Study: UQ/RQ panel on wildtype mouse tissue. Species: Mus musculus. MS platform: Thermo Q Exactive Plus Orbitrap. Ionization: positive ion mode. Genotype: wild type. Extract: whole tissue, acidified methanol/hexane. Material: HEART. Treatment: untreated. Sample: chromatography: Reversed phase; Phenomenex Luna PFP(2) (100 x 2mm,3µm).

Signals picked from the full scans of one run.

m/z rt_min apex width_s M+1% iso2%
864.634 8.19 1.2e4 2 - -
835.571 8.19 2.7e4 13 - -
892.693 8.19 2.0e4 13 - -
928.755 8.19 2.0e4 5 - -
868.707 8.19 1.8e4 9 - -
924.770 8.19 1.5e4 1 - -
841.683 8.19 1.5e4 3 - -
639.420 8.19 1.5e4 2 - -
727.457 8.19 1.4e4 2 - -
748.542 8.19 1.2e4 5 - -
879.607 8.19 2.7e4 7 - -
677.476 8.19 2.1e4 27 - -
934.702 8.19 1.8e4 2 - -
906.849 8.19 1.5e4 3 - -
647.462 8.19 1.4e4 1 - -
788.624 8.20 1.4e4 5 - -
814.643 8.20 1.2e4 3 - -
883.689 8.20 2.6e4 2 - -
810.551 8.20 1.6e4 5 - -
839.655 8.20 1.2e4 1 - -
716.554 8.20 1.7e4 42 - -
924.783 8.20 1.4e4 2 - -
846.622 8.20 1.3e4 3 - -
937.712 8.21 2.4e4 1 - -
957.294 8.21 1.5e4 7 - -
796.541 8.21 1.3e4 8 - -
793.576 8.21 1.1e4 1 - -
913.715 8.21 2.6e4 2 - -
886.702 8.21 2.0e4 6 75 -
882.660 8.21 1.9e4 2 - -
928.745 8.21 1.6e4 1 - -
841.676 8.21 1.5e4 1 - -
707.486 8.21 1.3e4 12 - -
705.506 8.21 1.3e4 4 - -
944.742 8.21 1.3e4 2 - -
969.752 8.21 1.3e4 6 - -
880.629 8.21 1.2e4 1 - -
694.494 8.21 1.1e4 1 - -
905.644 8.22 2.1e4 5 - -
883.672 8.22 1.9e4 1 - -
889.647 8.22 1.5e4 1 66 -
951.801 8.22 3.0e4 3 - -
935.706 8.22 2.2e4 1 - -
865.682 8.22 1.6e4 2 - -
880.614 8.22 1.5e4 2 - -
621.438 8.23 2.2e4 1 - -
881.641 8.23 1.7e4 4 - -
901.748 8.23 1.1e4 2 - -
682.485 8.23 1.4e4 13 - -
936.835 8.24 1.4e4 2 - -
787.595 8.24 1.4e4 3 - -
640.592 8.25 1.8e4 10 - -
814.658 8.25 1.2e4 1 - -
878.821 8.25 1.4e4 3 65 -
898.753 8.25 2.3e4 10 - -
688.525 8.25 2.0e4 36 - -
871.726 8.25 1.8e4 1 53 -
661.492 8.25 1.2e4 3 - -
813.618 8.25 1.1e4 4 - -
913.715 8.25 3.1e4 1 - -
924.772 8.25 2.2e4 2 - -
935.711 8.25 1.9e4 1 - -
941.730 8.25 1.6e4 4 - -
883.670 8.25 1.5e4 1 - -
906.865 8.25 1.5e4 1 - -
732.552 8.25 1.4e4 15 - -
857.664 8.25 1.4e4 8 - -
943.742 8.25 1.3e4 4 - -
818.462 8.25 1.3e4 3 - -
751.523 8.25 1.3e4 11 - -
836.585 8.25 1.2e4 5 - -
940.751 8.25 1.1e4 2 - -
933.686 8.26 2.5e4 5 - -
686.407 8.26 2.4e4 1 - -
840.666 8.26 1.2e4 2 - -
730.566 8.26 1.2e4 3 58 -
750.528 8.26 1.5e4 11 - -
944.773 8.26 1.2e4 3 - -
817.447 8.27 2.3e4 1 - -
642.509 8.27 1.5e4 3 - -
686.393 8.27 2.2e4 2 49 -
882.663 8.27 1.6e4 3 - -
871.736 8.27 1.5e4 1 - -
936.710 8.27 1.5e4 1 - -
861.606 8.27 1.4e4 3 - -
647.469 8.27 1.4e4 2 - -
935.682 8.27 2.3e4 1 - -
931.672 8.27 1.6e4 2 54 -
704.517 8.27 1.3e4 17 - -
730.561 8.27 1.2e4 3 - -
887.702 8.27 1.2e4 1 - -
841.681 8.28 1.3e4 2 - -
632.636 8.28 1.5e4 1 - -
861.617 8.28 1.5e4 1 - -
801.600 8.28 1.3e4 6 77 67
839.654 8.28 1.2e4 2 79 -
952.777 8.28 1.1e4 3 - -
923.778 8.29 2.6e4 2 - -
610.610 8.29 1.9e4 1 49 -
934.696 8.29 1.5e4 3 - -
